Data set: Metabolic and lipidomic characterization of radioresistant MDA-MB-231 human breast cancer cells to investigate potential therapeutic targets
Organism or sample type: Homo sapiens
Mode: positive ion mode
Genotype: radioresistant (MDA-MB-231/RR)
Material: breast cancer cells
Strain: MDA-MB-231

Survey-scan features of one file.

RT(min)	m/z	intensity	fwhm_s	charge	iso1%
1.87	647.2	2.0e4	3	-	-
1.87	1041.2	2.0e4	1	-	-
1.88	563.9	2.5e4	5	-	-
1.88	837.3	2.2e4	2	-	-
1.88	810.0	2.2e4	5	-	-
1.88	735.6	2.1e4	4	1	54
1.88	582.8	2.0e4	4	-	-
1.88	585.6	2.6e4	1	-	-
1.88	625.3	2.6e4	8	-	-
1.88	835.1	2.2e4	1	-	-
1.88	772.9	2.1e4	12	-	-
1.88	671.4	2.0e4	5	-	-
1.88	748.3	1.9e4	12	-	-
1.88	784.9	3.1e4	3	-	-
1.88	595.8	2.9e4	4	-	-
1.88	782.5	2.8e4	7	-	-
1.88	703.4	2.8e4	5	-	-
1.88	1037.4	2.6e4	8	-	-
1.88	809.5	2.3e4	7	-	-
1.88	775.6	2.3e4	3	-	-
1.88	687.9	2.1e4	7	-	-
1.88	1035.3	3.5e4	2	-	-
1.88	684.2	2.8e4	3	-	-
1.88	789.7	2.7e4	4	-	-
1.88	813.4	2.3e4	2	-	-
1.88	576.0	2.3e4	4	-	-
1.88	598.9	2.1e4	5	-	-
1.88	642.2	2.0e4	4	-	-
1.88	807.0	1.9e4	3	-	-
1.88	826.7	1.9e4	5	-	-
1.88	584.3	2.4e4	6	-	-
1.88	1169.4	2.2e4	6	-	-
1.88	734.2	2.1e4	2	-	-
1.89	562.9	3.8e4	1	-	-
1.89	782.7	3.1e4	3	-	-
1.89	624.0	2.3e4	4	-	-
1.89	776.6	2.2e4	3	-	-
1.89	823.7	2.1e4	5	-	-
1.89	1056.3	2.0e4	5	-	-
1.89	895.5	3.7e4	8	-	-
1.89	746.4	3.3e4	5	1	65
1.89	820.7	3.2e4	3	-	-
1.89	1168.1	2.7e4	2	-	-
1.89	748.5	2.3e4	7	-	-
1.89	827.4	2.2e4	4	-	-
1.89	522.5	2.3e4	6	-	-
1.89	1033.0	2.0e4	1	-	-
1.89	596.2	2.4e4	2	-	-
1.89	1168.5	2.4e4	4	-	-
1.89	744.4	2.3e4	7	-	-
1.89	734.9	2.1e4	1	-	-
1.89	825.7	3.8e4	2	1	50
1.89	833.7	3.0e4	2	-	-
1.89	758.0	2.7e4	3	-	-
1.89	614.4	2.6e4	9	1	56
1.89	537.1	2.5e4	7	-	-
1.89	783.6	2.3e4	3	-	-
1.89	822.7	2.3e4	2	-	-
1.89	805.9	2.1e4	4	-	-
1.90	685.1	3.4e4	7	-	-
1.90	834.8	3.1e4	5	-	-
1.90	798.1	2.7e4	4	-	-
1.90	563.4	2.7e4	1	-	-
1.90	896.6	2.6e4	2	-	-
1.90	1037.5	2.4e4	7	1	89
1.90	600.8	2.1e4	12	-	-
1.90	624.0	2.1e4	4	-	-
1.90	806.5	2.0e4	1	1	80
1.90	677.2	2.5e4	1	-	-
1.90	639.1	2.2e4	4	-	-
1.90	719.5	2.2e4	5	-	-
1.90	616.6	2.0e4	6	-	-
1.90	746.9	1.9e4	2	-	-
1.90	896.0	3.7e4	2	-	-
1.90	805.2	3.3e4	2	-	-
1.90	627.0	3.3e4	10	-	-
1.90	641.1	2.9e4	3	-	-
1.90	769.4	2.1e4	5	1	71
1.90	642.0	2.0e4	3	-	-
1.90	813.6	1.9e4	6	-	-
1.90	895.8	3.2e4	10	-	-
1.90	784.5	2.8e4	2	-	-
1.90	564.7	2.4e4	17	-	-
1.90	816.9	3.5e4	3	-	-
1.90	578.1	3.4e4	3	-	-
1.90	809.0	2.7e4	3	-	-
1.90	581.1	1.9e4	4	-	-
1.91	577.2	3.5e4	5	-	-
1.91	612.9	2.9e4	3	-	-
1.91	718.7	2.1e4	2	-	-
1.91	812.4	2.1e4	4	-	-
1.91	1041.8	2.0e4	6	1	68
1.91	598.3	1.9e4	3	-	-
1.91	848.7	1.9e4	1	-	-
1.91	1035.1	3.0e4	1	-	-
1.91	829.6	2.8e4	1	-	-
1.91	986.3	2.5e4	11	-	-
1.91	826.1	2.2e4	2	-	-
1.91	784.9	3.7e4	8	-	-
1.91	577.5	3.5e4	7	-	-
